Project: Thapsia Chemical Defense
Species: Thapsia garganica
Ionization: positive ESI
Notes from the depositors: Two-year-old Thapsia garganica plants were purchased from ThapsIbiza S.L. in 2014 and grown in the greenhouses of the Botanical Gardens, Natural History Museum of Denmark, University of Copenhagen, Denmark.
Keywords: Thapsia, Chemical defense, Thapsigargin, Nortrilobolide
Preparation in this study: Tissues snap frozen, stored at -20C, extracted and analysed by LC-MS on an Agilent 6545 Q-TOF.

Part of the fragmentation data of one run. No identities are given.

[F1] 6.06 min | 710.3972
|| m/z || RA ||
|| 190.018 || 21 ||
|| 204.039 || 30 ||
|| 248.028 || 100 ||
|| 249.035 || 67 ||
|| 325.238 || 17 ||
|| 326.241 || 14 ||
|| 385.163 || 57 ||
|| 386.166 || 36 ||
|| 572.261 || 21 ||
|| 573.264 || 61 ||

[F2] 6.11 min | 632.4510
|| m/z || RA ||
|| 109.101 || 5 ||
|| 125.095 || 5 ||
|| 153.126 || 5 ||
|| 251.198 || 10 ||
|| 269.211 || 8 ||
|| 290.130 || 4 ||
|| 290.210 || 5 ||
|| 308.220 || 100 ||
|| 325.237 || 23 ||
|| 632.451 || 63 ||

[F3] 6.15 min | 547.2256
|| m/z || RA ||
|| 73.046 || 14 ||
|| 193.016 || 31 ||
|| 223.064 || 74 ||
|| 253.021 || 19 ||
|| 266.998 || 19 ||
|| 267.037 || 15 ||
|| 281.050 || 24 ||
|| 307.158 || 100 ||
|| 355.070 || 75 ||
|| 371.100 || 14 ||

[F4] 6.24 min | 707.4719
|| m/z || RA ||
|| 97.065 || 4 ||
|| 107.085 || 4 ||
|| 131.084 || 4 ||
|| 184.073 || 7 ||
|| 206.197 || 4 ||
|| 292.208 || 3 ||
|| 325.238 || 12 ||
|| 383.240 || 70 ||
|| 384.243 || 3 ||
|| 707.475 || 100 ||

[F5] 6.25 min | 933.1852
|| m/z || RA ||
|| 432.083 || 1 ||
|| 442.189 || 1 ||
|| 471.325 || 1 ||
|| 478.258 || 1 ||
|| 541.367 || 2 ||
|| 573.417 || 2 ||
|| 581.893 || 1 ||
|| 656.428 || 2 ||
|| 874.892 || 1 ||
|| 933.186 || 100 ||

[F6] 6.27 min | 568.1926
|| m/z || RA ||
|| 163.059 || 7 ||
|| 223.062 || 10 ||
|| 237.080 || 22 ||
|| 281.050 || 27 ||
|| 297.084 || 10 ||
|| 355.071 || 16 ||
|| 371.101 || 100 ||
|| 372.102 || 6 ||
|| 503.109 || 38 ||
|| 519.140 || 52 ||

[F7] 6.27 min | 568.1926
|| m/z || RA ||
|| 73.047 || 12 ||
|| 147.065 || 14 ||
|| 223.064 || 36 ||
|| 237.079 || 43 ||
|| 266.998 || 12 ||
|| 281.052 || 100 ||
|| 341.018 || 12 ||
|| 355.071 || 88 ||
|| 371.102 || 28 ||
|| 415.036 || 12 ||

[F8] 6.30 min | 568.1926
|| m/z || RA ||
|| 223.064 || 7 ||
|| 237.079 || 29 ||
|| 281.051 || 40 ||
|| 355.071 || 16 ||
|| 371.102 || 100 ||
|| 452.234 || 8 ||
|| 503.107 || 23 ||
|| 519.139 || 69 ||
|| 520.144 || 22 ||
|| 568.193 || 10 ||

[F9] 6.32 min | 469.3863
|| m/z || RA ||
|| 89.119 || 6 ||
|| 112.920 || 2 ||
|| 130.065 || 33 ||
|| 130.126 || 1 ||
|| 130.134 || 1 ||
|| 151.075 || 13 ||
|| 151.122 || 1 ||
|| 351.699 || 6 ||
|| 432.164 || 2 ||
|| 469.388 || 100 ||

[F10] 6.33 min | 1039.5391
|| m/z || RA ||
|| 309.146 || 16 ||
|| 327.154 || 23 ||
|| 341.172 || 38 ||
|| 347.218 || 14 ||
|| 385.163 || 100 ||
|| 633.376 || 78 ||
|| 651.390 || 91 ||
|| 695.380 || 62 ||
|| 695.430 || 11 ||
|| 1039.546 || 12 ||

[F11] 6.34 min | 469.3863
|| m/z || RA ||
|| 121.066 || 16 ||
|| 121.104 || 2 ||
|| 227.199 || 7 ||
|| 253.195 || 4 ||
|| 441.057 || 3 ||
|| 445.473 || 1 ||
|| 466.751 || 1 ||
|| 469.387 || 100 ||

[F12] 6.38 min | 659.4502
|| m/z || RA ||
|| 133.102 || 7 ||
|| 221.075 || 6 ||
|| 221.115 || 7 ||
|| 261.145 || 5 ||
|| 270.282 || 5 ||
|| 325.238 || 19 ||
|| 335.218 || 100 ||
|| 336.219 || 7 ||
|| 503.365 || 6 ||
|| 659.451 || 65 ||

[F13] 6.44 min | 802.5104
|| m/z || RA ||
|| 59.066 || 2 ||
|| 60.044 || 26 ||
|| 60.081 || 1 ||
|| 101.072 || 15 ||
|| 101.105 || 1 ||
|| 102.091 || 100 ||
|| 102.140 || 4 ||
|| 123.896 || 1 ||
|| 683.565 || 2 ||
|| 802.511 || 50 ||

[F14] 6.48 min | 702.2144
|| m/z || RA ||
|| 73.046 || 7 ||
|| 223.065 || 21 ||
|| 281.051 || 10 ||
|| 297.082 || 25 ||
|| 341.019 || 19 ||
|| 355.072 || 89 ||
|| 356.070 || 7 ||
|| 371.102 || 100 ||
|| 429.090 || 72 ||
|| 445.122 || 36 ||

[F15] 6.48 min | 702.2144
|| m/z || RA ||
|| 73.046 || 100 ||
|| 147.065 || 19 ||
|| 207.034 || 30 ||
|| 223.064 || 46 ||
|| 266.999 || 55 ||
|| 281.050 || 57 ||
|| 324.988 || 10 ||
|| 341.019 || 84 ||
|| 355.071 || 91 ||
|| 356.069 || 12 ||

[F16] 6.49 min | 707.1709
|| m/z || RA ||
|| 75.049 || 7 ||
|| 134.983 || 4 ||
|| 228.104 || 6 ||
|| 242.280 || 5 ||
|| 266.999 || 4 ||
|| 268.996 || 5 ||
|| 269.210 || 6 ||
|| 284.045 || 3 ||
|| 702.843 || 3 ||
|| 707.169 || 100 ||

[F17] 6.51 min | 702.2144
|| m/z || RA ||
|| 223.063 || 24 ||
|| 281.049 || 16 ||
|| 297.082 || 23 ||
|| 341.021 || 15 ||
|| 355.072 || 93 ||
|| 371.101 || 100 ||
|| 372.100 || 10 ||
|| 429.090 || 53 ||
|| 430.094 || 10 ||
|| 445.120 || 51 ||

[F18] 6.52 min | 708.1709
|| m/z || RA ||
|| 48.016 || 2 ||
|| 102.091 || 5 ||
|| 103.093 || 1 ||
|| 259.162 || 3 ||
|| 443.658 || 1 ||
|| 449.158 || 1 ||
|| 703.887 || 1 ||
|| 704.352 || 1 ||
|| 706.381 || 2 ||
|| 708.170 || 100 ||

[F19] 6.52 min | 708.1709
|| m/z || RA ||
|| 58.063 || 11 ||
|| 60.079 || 12 ||
|| 613.478 || 3 ||
|| 613.607 || 1 ||
|| 703.777 || 2 ||
|| 703.896 || 1 ||
|| 706.465 || 3 ||
|| 708.170 || 100 ||

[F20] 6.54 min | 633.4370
|| m/z || RA ||
|| 81.068 || 23 ||
|| 83.048 || 12 ||
|| 95.083 || 17 ||
|| 107.088 || 9 ||
|| 230.089 || 19 ||
|| 309.204 || 86 ||
|| 325.240 || 85 ||
|| 326.241 || 21 ||
|| 347.219 || 37 ||
|| 633.442 || 100 ||

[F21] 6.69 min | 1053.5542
|| m/z || RA ||
|| 385.163 || 10 ||
|| 592.487 || 4 ||
|| 691.379 || 100 ||
|| 691.474 || 3 ||
|| 692.381 || 6 ||
|| 692.443 || 4 ||
|| 697.385 || 9 ||
|| 1009.551 || 4 ||
|| 1010.568 || 5 ||
|| 1053.558 || 64 ||

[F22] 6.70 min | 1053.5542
|| m/z || RA ||
|| 101.077 || 8 ||
|| 323.159 || 2 ||
|| 341.172 || 26 ||
|| 385.161 || 14 ||
|| 386.171 || 6 ||
|| 691.383 || 100 ||
|| 692.382 || 5 ||
|| 709.393 || 7 ||
|| 809.547 || 3 ||
|| 823.065 || 3 ||

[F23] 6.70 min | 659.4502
|| m/z || RA ||
|| 67.054 || 17 ||
|| 235.093 || 20 ||
|| 245.847 || 15 ||
|| 247.127 || 16 ||
|| 325.237 || 44 ||
|| 347.221 || 64 ||
|| 433.256 || 34 ||
|| 483.311 || 32 ||
|| 543.368 || 21 ||
|| 571.362 || 100 ||

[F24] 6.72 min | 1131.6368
|| m/z || RA ||
|| 101.071 || 18 ||
|| 299.161 || 4 ||
|| 325.232 || 2 ||
|| 669.389 || 4 ||
|| 670.231 || 3 ||
|| 670.405 || 4 ||
|| 769.460 || 4 ||
|| 925.500 || 8 ||
|| 1124.224 || 2 ||
|| 1131.643 || 100 ||

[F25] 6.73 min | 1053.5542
|| m/z || RA ||
|| 102.091 || 10 ||
|| 103.097 || 10 ||
|| 385.160 || 4 ||
|| 388.173 || 3 ||
|| 691.382 || 100 ||
|| 692.392 || 5 ||
|| 696.015 || 4 ||
|| 1009.556 || 13 ||
|| 1035.578 || 5 ||
|| 1053.555 || 79 ||

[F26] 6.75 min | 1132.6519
|| m/z || RA ||
|| 211.109 || 18 ||
|| 269.211 || 22 ||
|| 299.164 || 52 ||
|| 387.215 || 13 ||
|| 609.372 || 23 ||
|| 637.371 || 13 ||
|| 641.401 || 19 ||
|| 669.399 || 95 ||
|| 770.485 || 12 ||
|| 1132.643 || 100 ||

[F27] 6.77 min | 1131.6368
|| m/z || RA ||
|| 59.058 || 2 ||
|| 101.070 || 46 ||
|| 269.207 || 4 ||
|| 299.163 || 5 ||
|| 325.241 || 11 ||
|| 609.379 || 3 ||
|| 641.394 || 4 ||
|| 669.399 || 8 ||
|| 1046.686 || 3 ||
|| 1131.636 || 100 ||

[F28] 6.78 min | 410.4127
|| m/z || RA ||
|| 186.221 || 100 ||
|| 187.092 || 2 ||
|| 187.111 || 2 ||
|| 187.225 || 26 ||

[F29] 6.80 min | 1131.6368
|| m/z || RA ||
|| 101.071 || 12 ||
|| 299.163 || 6 ||
|| 301.111 || 1 ||
|| 463.248 || 2 ||
|| 641.401 || 1 ||
|| 891.672 || 1 ||
|| 920.160 || 2 ||
|| 1075.016 || 1 ||
|| 1114.749 || 1 ||
|| 1131.636 || 100 ||

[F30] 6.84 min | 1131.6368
|| m/z || RA ||
|| 101.071 || 20 ||
|| 325.239 || 44 ||
|| 379.172 || 14 ||
|| 609.370 || 13 ||
|| 611.378 || 8 ||
|| 669.407 || 13 ||
|| 753.027 || 10 ||
|| 769.471 || 18 ||
|| 1031.807 || 12 ||
|| 1131.638 || 100 ||

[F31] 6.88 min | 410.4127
|| m/z || RA ||
|| 186.222 || 100 ||
|| 186.959 || 4 ||
|| 187.225 || 63 ||
|| 258.167 || 1 ||

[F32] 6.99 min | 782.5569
|| m/z || RA ||
|| 60.044 || 23 ||
|| 60.071 || 4 ||
|| 101.071 || 2 ||
|| 102.091 || 100 ||
|| 102.116 || 10 ||
|| 169.085 || 3 ||
|| 371.409 || 2 ||
|| 413.325 || 7 ||
|| 777.764 || 2 ||
|| 782.556 || 53 ||

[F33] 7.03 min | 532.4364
|| m/z || RA ||
|| 60.045 || 100 ||
|| 60.084 || 4 ||
|| 102.091 || 21 ||
|| 133.097 || 6 ||
|| 431.358 || 9 ||

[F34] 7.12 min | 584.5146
|| m/z || RA ||
|| 60.043 || 100 ||
|| 102.093 || 48 ||
|| 133.918 || 18 ||
|| 134.847 || 63 ||
|| 260.019 || 43 ||
|| 374.781 || 78 ||

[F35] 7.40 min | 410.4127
|| m/z || RA ||
|| 149.094 || 4 ||
|| 186.222 || 100 ||
|| 187.225 || 80 ||
|| 187.907 || 7 ||
|| 188.230 || 6 ||
|| 239.149 || 20 ||
|| 239.196 || 2 ||
|| 243.173 || 24 ||
|| 243.253 || 4 ||

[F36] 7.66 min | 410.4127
|| m/z || RA ||
|| 154.857 || 3 ||
|| 186.221 || 100 ||
|| 186.842 || 1 ||
|| 187.225 || 95 ||
|| 188.226 || 25 ||
|| 283.172 || 14 ||

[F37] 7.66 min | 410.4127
|| m/z || RA ||
|| 169.795 || 28 ||
|| 169.841 || 3 ||
|| 186.220 || 14 ||
|| 187.225 || 100 ||
|| 324.723 || 6 ||
|| 347.938 || 4 ||

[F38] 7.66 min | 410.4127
|| m/z || RA ||
|| 131.162 || 42 ||
|| 131.189 || 4 ||
|| 131.223 || 2 ||
|| 131.359 || 8 ||
|| 186.222 || 40 ||
|| 186.295 || 6 ||
|| 187.224 || 100 ||
|| 187.538 || 8 ||
|| 187.594 || 13 ||
|| 335.570 || 11 ||

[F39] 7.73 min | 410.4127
|| m/z || RA ||
|| 60.926 || 9 ||
|| 60.942 || 1 ||
|| 130.079 || 4 ||
|| 186.222 || 100 ||
|| 186.871 || 1 ||
|| 187.225 || 41 ||
|| 187.831 || 2 ||
|| 188.229 || 17 ||
|| 281.041 || 3 ||

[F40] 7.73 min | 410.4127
|| m/z || RA ||
|| 133.085 || 15 ||
|| 186.221 || 100 ||
|| 186.824 || 3 ||
|| 187.225 || 85 ||
|| 189.056 || 13 ||
|| 189.121 || 1 ||
|| 385.228 || 3 ||

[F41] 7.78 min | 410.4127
|| m/z || RA ||
|| 130.159 || 4 ||
|| 186.222 || 100 ||
|| 187.225 || 58 ||
|| 187.935 || 2 ||
|| 188.222 || 11 ||
|| 188.995 || 2 ||

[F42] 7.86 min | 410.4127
|| m/z || RA ||
|| 186.221 || 100 ||
|| 186.271 || 2 ||
|| 186.309 || 1 ||
|| 186.351 || 2 ||
|| 186.578 || 2 ||
|| 187.225 || 72 ||
|| 187.277 || 2 ||
|| 187.354 || 9 ||
|| 187.475 || 4 ||
|| 187.722 || 3 ||

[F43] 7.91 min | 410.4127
|| m/z || RA ||
|| 186.222 || 82 ||
|| 187.009 || 8 ||
|| 187.225 || 100 ||
|| 188.163 || 9 ||
|| 188.228 || 16 ||
|| 188.883 || 1 ||
|| 258.239 || 5 ||
|| 356.283 || 3 ||

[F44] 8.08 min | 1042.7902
|| m/z || RA ||
|| 60.043 || 34 ||
|| 101.072 || 56 ||
|| 102.091 || 78 ||
|| 169.133 || 8 ||
|| 242.203 || 8 ||
|| 364.681 || 7 ||
|| 798.588 || 15 ||
|| 906.090 || 18 ||
|| 1013.739 || 8 ||
|| 1042.791 || 100 ||

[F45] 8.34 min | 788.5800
|| m/z || RA ||
|| 60.043 || 39 ||
|| 60.074 || 2 ||
|| 102.025 || 2 ||
|| 102.091 || 100 ||
|| 111.080 || 7 ||
|| 633.115 || 2 ||
|| 658.414 || 3 ||
|| 722.660 || 2 ||
|| 788.584 || 20 ||

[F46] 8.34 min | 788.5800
|| m/z || RA ||
|| 60.043 || 100 ||
|| 81.068 || 2 ||
|| 83.059 || 15 ||
|| 102.091 || 39 ||
|| 102.129 || 2 ||
|| 219.175 || 3 ||
|| 379.337 || 5 ||
|| 560.505 || 3 ||

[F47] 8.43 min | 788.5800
|| m/z || RA ||
|| 60.043 || 32 ||
|| 60.083 || 2 ||
|| 101.071 || 3 ||
|| 102.069 || 3 ||
|| 102.091 || 100 ||
|| 102.141 || 3 ||
|| 102.875 || 4 ||
|| 711.014 || 4 ||
|| 786.284 || 2 ||
|| 788.584 || 20 ||

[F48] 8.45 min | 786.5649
|| m/z || RA ||
|| 101.071 || 14 ||
|| 102.091 || 100 ||
|| 102.139 || 3 ||
|| 132.949 || 1 ||
|| 666.607 || 8 ||
|| 666.633 || 4 ||
|| 677.492 || 17 ||
|| 733.010 || 14 ||
|| 786.570 || 50 ||

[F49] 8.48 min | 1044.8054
|| m/z || RA ||
|| 60.043 || 92 ||
|| 60.084 || 5 ||
|| 102.091 || 100 ||
|| 102.142 || 2 ||
|| 111.046 || 20 ||
|| 111.074 || 1 ||
|| 294.836 || 6 ||
|| 683.484 || 4 ||
|| 707.717 || 6 ||
|| 966.873 || 3 ||

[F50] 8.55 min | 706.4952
|| m/z || RA ||
|| 44.048 || 5 ||
|| 60.044 || 12 ||
|| 470.070 || 2 ||
|| 659.567 || 4 ||
|| 659.741 || 3 ||
|| 663.454 || 100 ||
|| 664.421 || 3 ||
|| 664.461 || 21 ||
|| 664.690 || 5 ||
|| 706.496 || 69 ||

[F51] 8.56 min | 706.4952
|| m/z || RA ||
|| 44.049 || 8 ||
|| 60.043 || 5 ||
|| 495.261 || 5 ||
|| 551.328 || 12 ||
|| 551.895 || 4 ||
|| 595.473 || 6 ||
|| 607.393 || 31 ||
|| 608.400 || 4 ||
|| 663.456 || 100 ||
|| 664.459 || 4 ||

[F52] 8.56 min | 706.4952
|| m/z || RA ||
|| 88.074 || 7 ||
|| 383.142 || 6 ||
|| 399.295 || 9 ||
|| 439.204 || 27 ||
|| 495.266 || 100 ||
|| 496.267 || 5 ||
|| 551.329 || 56 ||
|| 552.330 || 7 ||
|| 607.387 || 8 ||
|| 608.398 || 4 ||

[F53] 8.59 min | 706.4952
|| m/z || RA ||
|| 88.074 || 3 ||
|| 551.327 || 15 ||
|| 607.392 || 62 ||
|| 608.401 || 9 ||
|| 644.444 || 4 ||
|| 663.455 || 100 ||
|| 663.708 || 5 ||
|| 664.469 || 22 ||
|| 664.583 || 3 ||
|| 677.201 || 3 ||

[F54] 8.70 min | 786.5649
|| m/z || RA ||
|| 60.044 || 100 ||
|| 60.079 || 2 ||
|| 70.886 || 11 ||
|| 102.088 || 12 ||
|| 494.066 || 9 ||
|| 500.747 || 4 ||

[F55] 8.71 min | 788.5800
|| m/z || RA ||
|| 60.044 || 51 ||
|| 60.092 || 1 ||
|| 88.073 || 4 ||
|| 102.035 || 2 ||
|| 102.090 || 100 ||
|| 102.128 || 3 ||
|| 102.142 || 3 ||
|| 541.730 || 1 ||
|| 750.645 || 1 ||
|| 788.586 || 18 ||

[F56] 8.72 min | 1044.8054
|| m/z || RA ||
|| 60.044 || 33 ||
|| 60.074 || 3 ||
|| 102.090 || 100 ||
|| 102.142 || 3 ||
|| 435.846 || 2 ||
|| 966.639 || 2 ||
|| 1040.371 || 2 ||
|| 1040.505 || 2 ||
|| 1044.805 || 35 ||

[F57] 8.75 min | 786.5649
|| m/z || RA ||
|| 60.043 || 76 ||
|| 60.092 || 1 ||
|| 102.091 || 100 ||
|| 102.143 || 3 ||
|| 157.804 || 10 ||
|| 431.077 || 4 ||
|| 575.509 || 39 ||

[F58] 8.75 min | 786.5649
|| m/z || RA ||
|| 57.033 || 21 ||
|| 60.042 || 100 ||
|| 90.074 || 6 ||
|| 102.090 || 70 ||
|| 102.136 || 4 ||
|| 129.100 || 3 ||
|| 353.246 || 19 ||
|| 380.333 || 12 ||
|| 420.817 || 18 ||
|| 611.957 || 3 ||

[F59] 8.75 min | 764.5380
|| m/z || RA ||
|| 60.044 || 33 ||
|| 102.092 || 100 ||
|| 102.127 || 6 ||
|| 254.107 || 2 ||
|| 764.536 || 37 ||

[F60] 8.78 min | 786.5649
|| m/z || RA ||
|| 60.043 || 56 ||
|| 101.073 || 42 ||
|| 101.119 || 3 ||
|| 102.091 || 100 ||
|| 395.365 || 25 ||
|| 411.699 || 5 ||
|| 574.417 || 6 ||
|| 681.628 || 5 ||
|| 781.645 || 3 ||
|| 786.574 || 24 ||
